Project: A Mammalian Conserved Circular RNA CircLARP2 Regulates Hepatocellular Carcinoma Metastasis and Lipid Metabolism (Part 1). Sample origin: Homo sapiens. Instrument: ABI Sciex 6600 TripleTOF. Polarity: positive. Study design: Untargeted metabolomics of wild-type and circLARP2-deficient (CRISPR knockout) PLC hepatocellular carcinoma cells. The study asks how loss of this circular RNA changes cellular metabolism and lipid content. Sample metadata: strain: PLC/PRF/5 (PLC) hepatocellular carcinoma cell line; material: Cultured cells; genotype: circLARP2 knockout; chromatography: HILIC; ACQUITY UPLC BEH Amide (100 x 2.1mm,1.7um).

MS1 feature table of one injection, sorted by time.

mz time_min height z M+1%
326.144 4.04 4.9e3 1 19
149.023 4.04 3.6e3 - -
645.294 4.04 3.2e3 1 34
271.012 4.04 2.7e3 1 20
194.102 4.04 2.3e3 - -
339.289 4.05 1.4e4 1 24
581.308 4.05 1.4e4 1 27
255.039 4.05 1.2e4 1 9
599.318 4.05 7.5e3 - -
261.076 4.05 4.7e3 - -
229.154 4.05 3.4e3 - -
237.029 4.05 3.2e3 - -
277.022 4.05 2.3e3 - -
220.084 4.06 7.1e3 - -
244.153 4.06 6.8e3 1 26
550.159 4.06 5.4e3 1 34
175.117 4.06 4.0e3 - -
528.177 4.06 3.8e3 1 39
309.126 4.06 3.2e3 1 21
353.116 4.07 1.2e4 1 19
360.190 4.07 3.0e3 1 29
566.133 4.07 2.9e3 1 32
263.141 4.07 2.7e3 - -
278.050 4.07 2.5e3 - -
70.065 4.07 2.1e3 - -
203.051 4.09 7.1e3 - -
154.060 4.09 5.4e3 - -
263.137 4.09 3.0e3 - -
555.292 4.10 5.9e3 1 29
313.273 4.10 4.8e3 - -
595.280 4.10 2.6e3 - -
432.127 4.12 3.2e3 1 29
210.050 4.12 2.7e3 - -
348.050 4.12 2.7e3 - -
473.153 4.13 5.2e3 1 29
302.037 4.13 4.3e3 - -
254.137 4.13 3.5e3 - -
369.111 4.13 3.4e3 - -
165.578 4.13 3.1e3 - -
228.110 4.13 2.2e3 - -
77.038 4.14 1.3e4 1 6
227.078 4.14 1.1e4 - -
231.438 4.14 9.0e3 - -
91.054 4.14 6.5e3 - -
107.048 4.14 5.9e3 - -
119.714 4.14 5.5e3 1 11
79.054 4.14 5.4e3 - -
226.068 4.14 5.2e3 - -
77.013 4.14 5.0e3 - -
637.353 4.14 4.6e3 - -
659.334 4.14 3.7e3 - -
102.045 4.14 3.6e3 - -
85.028 4.14 3.1e3 - -
305.998 4.14 2.7e3 - -
243.326 4.14 2.2e3 - -
515.167 4.14 2.1e3 - -
264.056 4.14 2.1e3 - -
149.059 4.15 1.8e4 1 15
144.080 4.15 1.4e4 - -
131.048 4.15 1.4e4 1 11
126.054 4.15 1.2e4 1 10
489.124 4.15 8.8e3 1 33
426.185 4.15 8.0e3 1 30
387.173 4.15 5.4e3 1 21
130.064 4.15 4.8e3 - -
318.013 4.15 3.5e3 - -
145.083 4.15 3.5e3 - -
187.493 4.15 2.7e3 - -
448.098 4.15 2.5e3 - -
143.070 4.15 2.4e3 - -
206.097 4.16 1.9e4 1 12
132.080 4.16 1.1e4 - -
117.055 4.16 5.3e3 - -
119.071 4.16 4.9e3 - -
675.305 4.16 4.5e3 1 37
115.054 4.16 3.4e3 - -
142.065 4.16 2.4e3 - -
98.058 4.16 2.1e3 - -
265.035 4.18 8.4e3 1 19
96.043 4.18 6.8e3 - -
93.069 4.18 5.7e3 - -
117.058 4.18 5.5e3 - -
211.037 4.18 4.5e3 - -
245.053 4.18 3.0e3 - -
127.039 4.18 2.7e3 - -
271.110 4.18 2.5e3 - -
60.080 4.19 2.3e3 - -
259.251 4.19 2.3e3 - -
270.111 4.20 1.2e4 - -
226.025 4.20 7.3e3 - -
84.910 4.20 2.3e3 - -
103.791 4.20 2.1e3 - -
174.074 4.20 2.1e3 - -
267.996 4.21 1.4e4 1 10
687.076 4.21 1.1e4 - -
484.040 4.21 8.8e3 - -
523.050 4.21 4.9e3 - -
510.040 4.21 4.5e3 - -
301.143 4.21 2.2e3 - -
653.088 4.22 1.9e4 - -
